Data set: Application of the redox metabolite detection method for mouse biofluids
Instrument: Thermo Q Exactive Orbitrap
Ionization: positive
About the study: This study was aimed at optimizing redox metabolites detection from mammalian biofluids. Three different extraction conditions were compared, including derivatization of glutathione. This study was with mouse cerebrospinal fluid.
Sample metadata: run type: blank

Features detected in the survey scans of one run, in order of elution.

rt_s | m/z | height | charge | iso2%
418 | 159.113 | 3.8e4 | - | -
418 | 556.441 | 3.6e4 | - | -
418 | 461.358 | 3.4e4 | - | -
418 | 243.134 | 3.1e4 | - | -
420 | 332.999 | 5.7e4 | - | -
420 | 181.145 | 4.6e4 | - | -
420 | 533.387 | 3.7e4 | - | -
420 | 307.040 | 3.1e4 | - | -
421 | 212.131 | 4.0e4 | - | -
423 | 380.337 | 5.2e4 | - | -
423 | 87.063 | 4.5e4 | - | -
423 | 230.248 | 4.5e4 | - | -
423 | 445.666 | 3.8e4 | - | -
424 | 129.066 | 4.2e4 | - | -
424 | 212.062 | 4.1e4 | - | -
426 | 123.092 | 5.2e4 | - | -
426 | 212.058 | 4.5e4 | - | -
426 | 464.143 | 4.3e4 | - | -
426 | 362.210 | 4.0e4 | - | -
427 | 164.118 | 6.7e4 | - | -
427 | 104.067 | 5.5e4 | - | -
427 | 262.165 | 5.5e4 | - | -
427 | 157.097 | 4.8e4 | - | -
427 | 203.184 | 4.7e4 | - | -
427 | 137.107 | 4.5e4 | - | -
427 | 120.065 | 4.2e4 | - | -
427 | 131.118 | 4.1e4 | - | -
427 | 125.082 | 4.1e4 | - | -
427 | 285.200 | 4.0e4 | - | -
427 | 152.082 | 3.5e4 | - | -
429 | 371.326 | 5.0e4 | - | -
429 | 422.337 | 4.1e4 | - | -
429 | 259.190 | 3.2e4 | - | -
430 | 493.350 | 3.3e4 | - | -
433 | 212.072 | 5.6e4 | - | -
433 | 174.992 | 5.3e4 | - | -
433 | 200.164 | 4.1e4 | - | -
433 | 603.465 | 3.7e4 | - | -
433 | 364.341 | 3.5e4 | - | -
435 | 326.378 | 6.3e4 | - | -
435 | 158.190 | 4.5e4 | - | -
435 | 220.198 | 4.1e4 | - | -
436 | 404.191 | 5.9e4 | - | -
436 | 433.380 | 5.9e4 | - | -
436 | 205.144 | 4.5e4 | - | -
436 | 159.149 | 3.8e4 | - | -
436 | 172.110 | 3.5e4 | - | -
436 | 275.258 | 3.1e4 | - | -
438 | 112.076 | 3.3e4 | - | -
439 | 154.086 | 5.2e4 | - | -
439 | 113.071 | 4.0e4 | - | -
439 | 284.206 | 3.5e4 | - | -
439 | 180.159 | 3.4e4 | - | -
439 | 210.112 | 3.2e4 | - | -
441 | 463.147 | 6.4e4 | - | -
441 | 300.201 | 5.9e4 | - | -
441 | 656.581 | 5.2e4 | - | -
441 | 158.118 | 4.1e4 | - | -
441 | 144.927 | 4.0e4 | - | -
441 | 109.101 | 3.8e4 | - | -
441 | 227.200 | 3.6e4 | - | -
441 | 461.358 | 3.4e4 | - | -
441 | 306.300 | 3.2e4 | - | -
442 | 108.081 | 4.6e4 | - | -
442 | 178.035 | 4.4e4 | - | -
442 | 235.154 | 4.1e4 | - | -
442 | 126.128 | 3.7e4 | - | -
442 | 226.159 | 3.5e4 | - | -
442 | 550.217 | 3.3e4 | - | -
444 | 229.235 | 5.6e4 | - | -
444 | 434.038 | 5.4e4 | - | -
444 | 212.139 | 4.6e4 | - | -
445 | 371.326 | 3.7e4 | - | -
447 | 381.104 | 5.3e4 | - | -
447 | 168.138 | 4.6e4 | - | -
447 | 289.273 | 3.9e4 | - | -
448 | 234.072 | 6.0e4 | - | -
448 | 245.121 | 5.8e4 | - | -
448 | 177.091 | 5.5e4 | - | -
448 | 115.075 | 5.4e4 | - | -
448 | 430.389 | 4.8e4 | - | -
448 | 246.242 | 4.4e4 | - | -
448 | 212.128 | 4.3e4 | - | -
448 | 205.144 | 4.1e4 | - | -
448 | 159.100 | 4.0e4 | - | -
448 | 334.338 | 4.0e4 | - | -
448 | 230.248 | 3.9e4 | - | -
450 | 245.023 | 5.3e4 | - | -
450 | 138.091 | 3.9e4 | - | -
450 | 353.105 | 3.7e4 | - | -
451 | 188.027 | 6.5e4 | - | -
451 | 271.151 | 5.2e4 | - | -
451 | 123.117 | 4.4e4 | - | -
451 | 170.117 | 3.9e4 | - | -
453 | 190.050 | 5.3e4 | - | -
453 | 238.091 | 4.1e4 | - | -
453 | 130.050 | 4.1e4 | - | -
453 | 471.105 | 4.1e4 | - | -
453 | 247.226 | 4.0e4 | - | -
453 | 111.055 | 3.6e4 | - | -
